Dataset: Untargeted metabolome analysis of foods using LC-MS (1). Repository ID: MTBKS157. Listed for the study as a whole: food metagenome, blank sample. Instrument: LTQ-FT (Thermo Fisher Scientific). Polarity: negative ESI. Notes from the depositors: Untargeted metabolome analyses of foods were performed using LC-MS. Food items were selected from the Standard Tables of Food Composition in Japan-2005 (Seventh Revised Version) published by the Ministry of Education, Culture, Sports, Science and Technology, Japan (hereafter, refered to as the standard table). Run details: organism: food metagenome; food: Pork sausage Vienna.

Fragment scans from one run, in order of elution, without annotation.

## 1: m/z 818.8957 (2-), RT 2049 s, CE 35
peak_list:
  678.4662: 44
  685.6437: 81
  687.6376: 90
  727.2131: 29
  728.0505: 29
  736.3823: 116
  737.0706: 38
  752.4648: 23
  775.0927: 22
  788.6088: 25
  792.3369: 152
  801.0645: 1000
  802.0378: 55
  802.6981: 22
  810.0594: 60

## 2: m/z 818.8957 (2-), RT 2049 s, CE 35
peak_list:
  678.3392: 37
  679.1389: 36
  685.3638: 27
  687.5810: 33
  718.6976: 35
  727.9095: 79
  736.7221: 115
  783.6104: 21
  791.8353: 96
  792.6842: 92
  801.1712: 1000
  802.0634: 188
  810.0161: 96

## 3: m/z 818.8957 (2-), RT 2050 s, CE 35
peak_list:
  678.7202: 39
  685.6454: 40
  687.6389: 46
  718.7399: 24
  727.2051: 74
  728.1236: 31
  736.4070: 36
  737.0116: 92
  752.6860: 21
  761.9552: 21
  776.3644: 25
  792.1828: 62
  792.8646: 76
  801.2192: 1000
  802.0728: 345
  810.2040: 198

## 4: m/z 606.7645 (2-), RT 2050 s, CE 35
peak_list:
  209.1991: 24
  290.1229: 22
  308.1741: 57
  394.2256: 45
  406.1167: 47
  517.0188: 38
  559.8464: 22
  562.4979: 59
  573.7318: 51
  583.1773: 84
  588.8691: 652
  589.6029: 69
  597.9995: 1000
  789.4774: 75
  807.5661: 67
  808.6074: 32
  887.5248: 59
  888.6761: 52

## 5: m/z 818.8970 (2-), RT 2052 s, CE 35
peak_list:
  681.8566: 22
  685.4614: 30
  687.3441: 55
  694.8979: 23
  715.1426: 25
  727.3642: 114
  728.0151: 26
  736.4954: 152
  792.0838: 221
  792.9267: 26
  801.0128: 1000
  810.1454: 26
  1291.8295: 47

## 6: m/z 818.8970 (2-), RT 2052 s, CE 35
peak_list:
  678.4933: 41
  685.5958: 47
  687.6779: 27
  727.3264: 85
  728.0464: 39
  736.4862: 98
  737.1301: 51
  752.6113: 35
  783.6539: 40
  791.9854: 57
  792.9062: 101
  801.1861: 1000
  802.0554: 104
  810.1287: 36

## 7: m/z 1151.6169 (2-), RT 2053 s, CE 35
peak_list:
  840.1730: 28
  896.4000: 36
  897.3604: 29
  909.5392: 67
  918.2388: 163
  940.1738: 30
  1098.7162: 292
  1108.2931: 42
  1112.1013: 83
  1112.7388: 41
  1120.8197: 1000
  1129.7751: 635
  1130.7532: 64
  1133.5771: 50
  1134.4430: 29
  1218.5187: 23

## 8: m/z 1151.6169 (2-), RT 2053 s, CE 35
peak_list:
  896.0520: 92
  909.0751: 31
  918.1454: 149
  1066.5876: 29
  1067.3065: 28
  1078.8285: 46
  1090.8452: 55
  1098.0952: 152
  1098.7898: 53
  1100.9576: 22
  1106.7480: 64
  1107.6787: 63
  1111.5642: 130
  1118.8948: 59
  1120.5186: 1000
  1121.5674: 110
  1128.6487: 116
  1129.6703: 578
  1130.8499: 23
  1133.4172: 69
  1756.2644: 32

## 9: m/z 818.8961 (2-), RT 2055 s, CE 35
peak_list:
  612.4339: 28
  685.4902: 67
  687.6304: 46
  727.3723: 47
  728.1268: 31
  736.4597: 95
  792.3519: 99
  793.1910: 77
  801.1548: 1000
  802.0993: 103
  804.8600: 27
  809.9628: 62

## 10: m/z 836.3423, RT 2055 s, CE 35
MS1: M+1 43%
peak_list:
  522.2513: 42
  523.2961: 21
  539.2912: 126
  540.3338: 45
  587.9864: 21
  590.7559: 24
  618.9874: 71
  619.8500: 46
  637.3345: 112
  638.3846: 148
  655.2665: 438
  656.3667: 213
  699.0455: 24
  703.4351: 27
  704.5617: 30
  721.5262: 50
  735.7299: 24
  769.9577: 48
  779.2929: 29
  783.3568: 54
  784.4211: 97
  793.2547: 40
  800.2338: 284
  801.3839: 401
  802.2940: 122
  807.2635: 69
  818.3812: 1000
  819.3463: 790
  820.3273: 172
  821.6637: 97

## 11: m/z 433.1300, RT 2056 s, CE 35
peak_list:
  162.0362: 41
  162.8894: 36
  192.8911: 25
  198.9073: 56
  205.0846: 74
  223.0744: 73
  226.0324: 70
  253.1343: 1000
  271.0480: 149
  289.2695: 27
  299.9856: 47
  301.9418: 38
  306.0773: 23
  318.0692: 20
  323.2928: 181
  324.3141: 46
  341.0511: 32
  342.0569: 41
  343.1306: 41
  349.1303: 69
  371.1017: 40
  372.3120: 37
  385.1661: 84
  386.7506: 67
  389.1048: 51
  410.2759: 29
  415.1599: 175

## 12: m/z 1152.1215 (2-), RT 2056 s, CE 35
peak_list:
  888.4674: 24
  909.2189: 132
  909.8514: 23
  917.9298: 235
  918.6617: 275
  940.5593: 35
  978.7775: 38
  985.9750: 59
  987.2622: 24
  1006.0728: 26
  1046.7062: 51
  1051.6196: 54
  1055.2505: 46
  1067.5410: 31
  1086.6012: 26
  1097.2710: 92
  1098.9120: 476
  1099.6870: 55
  1104.6744: 28
  1106.8373: 78
  1108.1152: 56
  1109.9877: 30
  1111.8204: 136
  1115.4127: 33
  1116.6528: 40
  1120.5031: 685
  1121.1387: 1000
  1127.4609: 44
  1129.5723: 423
  1130.1743: 662
  1131.1587: 42
  1133.8276: 46
  1793.8824: 40

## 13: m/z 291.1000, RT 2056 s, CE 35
peak_list:
  108.9489: 63
  118.9981: 174
  127.0085: 793
  128.0479: 54
  155.1349: 27
  163.1017: 97
  178.9196: 44
  184.9690: 301
  207.1919: 54
  213.2359: 64
  219.1633: 32
  229.1446: 57
  233.1184: 23
  244.7385: 36
  247.0743: 1000
  255.1292: 20
  256.0576: 37
  271.2908: 21
  273.0436: 105
  275.1448: 52

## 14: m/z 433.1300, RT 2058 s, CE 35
peak_list:
  124.9683: 27
  130.9351: 53
  150.8988: 47
  197.0695: 21
  205.2092: 70
  235.1690: 42
  253.0578: 1000
  271.1891: 447
  296.2422: 50
  306.1815: 28
  323.0781: 394
  337.0079: 36
  341.3204: 40
  343.0956: 55
  368.6875: 35
  373.0287: 66
  374.2194: 55
  386.8881: 163
  389.2575: 79
  397.2220: 64
  399.4038: 22
  401.1356: 31
  414.8501: 168
  415.5056: 27

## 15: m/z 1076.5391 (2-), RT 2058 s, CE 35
peak_list:
  602.4091: 89
  723.4699: 87
  820.4944: 217
  862.8226: 114
  871.6138: 43
  927.3955: 46
  931.8419: 59
  949.4745: 110
  954.0929: 56
  962.6461: 535
  963.3492: 45
  971.9563: 875
  1007.6649: 100
  1012.2764: 63
  1013.5631: 122
  1024.3932: 61
  1030.5461: 791
  1031.5483: 235
  1032.2931: 58
  1036.7969: 168
  1037.4490: 114
  1042.4600: 187
  1043.5432: 183
  1044.4712: 61
  1045.5256: 65
  1049.6967: 239
  1050.7078: 77
  1056.7400: 35
  1058.5425: 813
  1059.1597: 1000
  1060.4473: 36
  1086.5696: 352
  1087.5923: 57
  1104.6110: 63
  1121.5873: 63
  1464.5658: 52

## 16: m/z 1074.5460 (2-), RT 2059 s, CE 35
peak_list:
  485.4881: 36
  681.3880: 54
  943.1646: 132
  952.8140: 51
  991.9810: 37
  1001.8840: 23
  1017.6277: 28
  1041.5344: 67
  1047.2830: 54
  1055.9783: 1000
  1056.6255: 817
  1431.6570: 43
  1448.6195: 35
  1564.9647: 44
  1644.8057: 34

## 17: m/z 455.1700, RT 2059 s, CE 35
peak_list:
  169.9065: 69
  199.9500: 146
  248.0363: 35
  259.0433: 21
  275.0891: 279
  290.0671: 301
  293.2019: 1000
  335.0949: 37
  347.1122: 158
  349.9333: 23
  353.7632: 143
  357.0209: 20
  363.1748: 334
  365.1831: 474
  371.1552: 34
  375.2177: 43
  377.3999: 31
  382.3743: 58
  392.3492: 83
  393.2718: 48
  409.1917: 29
  419.2042: 66
  420.0492: 52
  437.0563: 318
  445.9054: 232

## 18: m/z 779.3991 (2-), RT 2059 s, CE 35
peak_list:
  569.5252: 21
  631.5092: 30
  649.3365: 21
  702.1341: 38
  704.5687: 61
  713.6707: 62
  726.5200: 342
  735.5980: 459
  748.6136: 264
  757.4532: 1000
  758.0555: 357
  759.4156: 21
  760.7980: 103
  761.8284: 27
  803.1835: 37

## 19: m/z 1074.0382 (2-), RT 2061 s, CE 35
peak_list:
  681.4880: 24
  934.3798: 28
  942.9182: 44
  943.6909: 34
  952.4001: 29
  1034.9100: 22
  1047.2904: 23
  1050.3699: 41
  1056.2866: 1000
  1057.3909: 34

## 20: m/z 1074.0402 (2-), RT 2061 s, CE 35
peak_list:
  651.6517: 29
  681.3044: 29
  942.9805: 94
  982.9518: 42
  1031.9111: 32
  1047.2366: 53
  1050.4268: 26
  1056.0857: 1000
  1626.9088: 21
  1933.6232: 86

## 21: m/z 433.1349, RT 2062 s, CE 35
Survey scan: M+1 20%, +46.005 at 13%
peak_list:
  130.9655: 26
  154.9791: 47
  179.1666: 76
  205.0903: 130
  221.0932: 102
  224.0446: 83
  225.2467: 27
  253.2054: 1000
  263.0694: 67
  271.0934: 320
  277.1868: 57
  300.2093: 80
  308.3230: 95
  313.1488: 107
  317.2882: 319
  323.1520: 245
  323.8995: 35
  336.1106: 23
  343.2486: 51
  345.0875: 25
  348.9471: 51
  357.2185: 23
  359.2700: 41
  361.3982: 38
  364.3550: 41
  370.1295: 23
  372.2966: 26
  373.3644: 40
  374.0674: 22
  387.2926: 286
  389.3014: 384
  397.1569: 102
  399.3058: 49
  402.7865: 25
  415.1012: 143

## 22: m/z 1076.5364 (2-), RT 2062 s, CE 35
peak_list:
  643.4002: 40
  820.7494: 141
  821.4601: 39
  862.6418: 52
  875.2057: 40
  887.7421: 54
  906.2963: 51
  918.3206: 149
  953.4689: 140
  962.4504: 343
  971.4347: 339
  972.1035: 378
  995.2493: 42
  1009.2006: 39
  1012.6814: 173
  1013.4216: 36
  1030.5564: 1000
  1031.6877: 407
  1032.6436: 113
  1036.4871: 147
  1037.2770: 61
  1042.4934: 262
  1043.5553: 41
  1045.7966: 99
  1046.5022: 54
  1049.0790: 171
  1050.1362: 191
  1052.5862: 99
  1058.3962: 804
  1059.0817: 843
  1059.7266: 112
  1086.5841: 582
  1087.5825: 239
  1104.5315: 91
  1121.5740: 184
  1122.6805: 81

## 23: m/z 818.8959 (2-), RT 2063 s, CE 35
peak_list:
  664.0082: 23
  678.7009: 52
  685.4366: 27
  686.2081: 24
  687.6870: 38
  718.9479: 61
  727.6436: 98
  728.5698: 42
  736.4167: 128
  737.1862: 119
  752.6818: 27
  782.8373: 25
  792.3185: 99
  793.2242: 67
  801.1951: 1000
  802.0475: 470
  810.1479: 247

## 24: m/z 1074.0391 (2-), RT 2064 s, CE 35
peak_list:
  681.4726: 29
  934.2721: 23
  942.9639: 28
  943.5740: 39
  1047.2942: 76
  1056.2574: 1000
  1057.1635: 40
  1645.5275: 23

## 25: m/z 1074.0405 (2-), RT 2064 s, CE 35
peak_list:
  485.2021: 36
  681.6171: 65
  865.2830: 42
  934.1669: 48
  943.0192: 157
  961.0945: 30
  992.0559: 59
  1047.1301: 125
  1049.9243: 38
  1051.9568: 33
  1056.0760: 1000
  1056.9175: 107
  1430.5138: 43
  1564.8931: 40
  1626.9187: 21
  1644.8186: 39

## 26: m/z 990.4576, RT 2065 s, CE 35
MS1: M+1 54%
peak_list:
  471.2773: 38
  495.0725: 49
  542.1626: 82
  551.5426: 42
  659.4272: 139
  674.5071: 68
  687.0301: 47
  728.4750: 37
  744.6556: 39
  790.6005: 43
  808.0900: 36
  818.5272: 92
  829.4971: 67
  841.4451: 37
  843.6849: 45
  859.4391: 129
  883.2764: 137
  888.0232: 71
  899.1198: 42
  909.4700: 78
  916.6361: 75
  928.3674: 232
  929.0077: 52
  932.4861: 82
  935.9349: 52
  937.4794: 59
  942.6493: 207
  944.5190: 53
  946.4954: 822
  947.3499: 53
  954.5946: 74
  959.0288: 170
  960.4443: 348
  968.4968: 73
  971.7297: 132
  972.4106: 1000

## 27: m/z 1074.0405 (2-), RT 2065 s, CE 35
peak_list:
  681.4729: 33
  934.5193: 37
  943.5640: 74
  974.3646: 25
  992.5767: 31
  1043.4958: 52
  1047.8704: 74
  1053.2007: 22
  1056.7452: 1000
  1058.3938: 21
  1059.5261: 30
  1448.6726: 24
  1449.6857: 27
  1548.3259: 21
  1565.1288: 26
  1627.7010: 24
  1645.8433: 24
  1990.5900: 939

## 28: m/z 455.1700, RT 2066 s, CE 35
peak_list:
  200.1255: 362
  257.2307: 43
  275.2505: 135
  290.3200: 132
  293.2844: 1000
  309.1669: 86
  335.0568: 55
  341.2423: 41
  345.3652: 124
  347.1382: 180
  363.2260: 71
  365.2517: 721
  378.2987: 34
  393.1892: 310
  395.1325: 23
  396.0323: 72
  419.2786: 101
  427.6623: 105
  437.1433: 424
  446.8675: 124

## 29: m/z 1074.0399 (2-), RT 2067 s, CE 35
peak_list:
  681.4668: 37
  879.2390: 22
  933.6462: 41
  934.6854: 28
  943.2083: 43
  953.4800: 26
  982.9060: 27
  1029.5562: 31
  1043.1399: 60
  1047.0337: 77
  1049.7012: 37
  1052.2617: 52
  1056.0544: 1000
  1448.8097: 24
  1626.9261: 23

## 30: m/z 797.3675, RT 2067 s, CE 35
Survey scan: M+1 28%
peak_list:
  620.3763: 37
  625.1392: 53
  664.1756: 42
  716.3546: 27
  718.7906: 38
  723.6066: 30
  730.7310: 31
  735.6047: 64
  738.4824: 54
  755.5501: 25
  777.0534: 29
  779.5172: 1000

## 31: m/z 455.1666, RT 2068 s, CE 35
peak_list:
  163.9760: 51
  184.9761: 23
  200.2093: 165
  213.2164: 22
  230.0897: 26
  248.2574: 48
  254.0894: 43
  257.2679: 72
  272.0514: 53
  275.1496: 226
  290.2128: 216
  293.2137: 1000
  338.7532: 32
  347.2719: 107
  359.1414: 26
  363.2044: 192
  365.1776: 702
  377.3027: 34
  393.2144: 51
  394.8816: 25
  396.1655: 22
  409.2760: 73
  411.3145: 57
  419.3347: 97
  420.4926: 36
  436.6933: 61
  437.3002: 434
  445.8927: 56

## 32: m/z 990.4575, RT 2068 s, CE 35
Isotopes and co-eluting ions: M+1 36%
peak_list:
  498.3451: 160
  639.2751: 73
  644.3411: 76
  671.6733: 109
  684.4214: 55
  719.6338: 163
  731.5300: 128
  768.9454: 84
  783.9230: 64
  791.5856: 184
  852.6466: 92
  857.4376: 185
  859.5177: 190
  861.6663: 229
  882.8918: 57
  894.1720: 71
  898.3677: 81
  900.3944: 132
  907.5222: 59
  909.7325: 98
  913.5006: 66
  921.7271: 404
  922.4028: 78
  928.5096: 453
  936.5044: 117
  937.2971: 62
  942.2990: 106
  944.1212: 122
  946.5269: 612
  958.9142: 260
  960.4167: 381
  963.6329: 81
  967.8979: 200
  971.6835: 323
  972.4258: 1000
  973.1724: 139

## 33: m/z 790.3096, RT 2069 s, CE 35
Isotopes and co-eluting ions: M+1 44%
peak_list:
  754.3401: 41
  755.3632: 108
  768.6743: 20
  772.3370: 1000
  773.2384: 21

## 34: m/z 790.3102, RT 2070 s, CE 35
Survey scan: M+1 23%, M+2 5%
peak_list:
  754.5131: 44
  755.4515: 85
  772.3367: 1000

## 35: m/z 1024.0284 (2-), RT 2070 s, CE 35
peak_list:
  793.0168: 22
  850.0278: 33
  863.2703: 52
  864.0122: 60
  885.7131: 54
  886.7061: 63
  894.3989: 20
  920.4871: 21
  936.4248: 27
  956.4387: 34
  965.0504: 32
  971.2288: 135
  978.5046: 23
  980.2971: 369
  987.0822: 60
  987.8899: 38
  989.6592: 20
  993.0470: 112
  993.7322: 93
  1002.3705: 667
  1003.2334: 113
  1006.1312: 29
  1006.9259: 47
  1009.3174: 219
  1010.0957: 29
  1303.8081: 20
  1995.9149: 1000

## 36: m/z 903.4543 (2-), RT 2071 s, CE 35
peak_list:
  399.2759: 62
  489.3396: 61
  537.5186: 29
  685.2913: 92
  694.0613: 48
  737.5320: 23
  752.5223: 52
  753.1454: 25
  762.8550: 21
  772.0250: 173
  774.7359: 43
  811.9804: 143
  819.6532: 29
  821.1793: 510
  822.4427: 22
  837.1058: 37
  841.5848: 26
  850.5903: 37
  857.1882: 25
  870.5075: 109
  873.0574: 29
  878.1182: 46
  885.4629: 1000
  886.3904: 102
  888.0143: 55
  893.4895: 32
  894.5920: 61
  964.6810: 25
  989.4321: 23
  1093.5028: 26
  1112.5463: 42
  1217.0974: 26
  1253.2040: 34
  1371.5544: 116
  1389.7335: 40
  1516.6378: 21

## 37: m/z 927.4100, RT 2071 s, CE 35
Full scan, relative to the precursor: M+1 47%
peak_list:
  534.3099: 38
  630.2591: 33
  631.3512: 79
  648.3992: 25
  745.4012: 156
  746.5883: 38
  763.4925: 1000
  766.4948: 34
  787.3528: 23
  795.9426: 50
  796.7877: 60
  799.7248: 26
  804.4231: 75
  808.0332: 35
  809.0308: 44
  830.7672: 47
  831.9737: 36
  847.5523: 22
  867.3044: 47
  881.0337: 54
  883.1647: 39
  890.4211: 91
  903.4518: 23
  905.5307: 63
  909.4416: 117
  911.9595: 68
  912.7483: 46
  918.7242: 31

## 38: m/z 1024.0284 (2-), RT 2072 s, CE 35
peak_list:
  567.5854: 26
  648.8077: 20
  808.8518: 37
  832.7334: 22
  848.6602: 36
  863.5836: 126
  865.2328: 44
  876.6597: 63
  885.9418: 108
  927.5056: 35
  928.4386: 40
  929.2224: 24
  949.4408: 45
  956.4404: 22
  964.8734: 155
  971.2297: 195
  980.0807: 185
  980.7341: 75
  986.9844: 32
  987.6846: 76
  993.1082: 211
  993.8149: 60
  1002.1146: 1000
  1002.7173: 388
  1005.4761: 129
  1006.4624: 55
  1009.1130: 117
  1156.7256: 21
  1256.7871: 30
  1326.8126: 26
  1360.9862: 25
  1926.3712: 51

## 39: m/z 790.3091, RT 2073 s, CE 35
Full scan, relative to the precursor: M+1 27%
peak_list:
  675.4172: 24
  754.2901: 36
  755.3901: 105
  772.3442: 1000

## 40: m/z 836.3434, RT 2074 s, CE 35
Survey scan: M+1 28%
peak_list:
  326.2507: 27
  522.3638: 29
  539.2568: 98
  557.3830: 54
  619.4107: 40
  620.2196: 46
  637.3425: 88
  638.2289: 63
  655.3629: 374
  703.4843: 67
  721.2717: 62
  746.6267: 33
  783.3447: 76
  792.2548: 26
  800.3231: 264
  801.4216: 144
  818.3774: 1000
  819.4277: 158
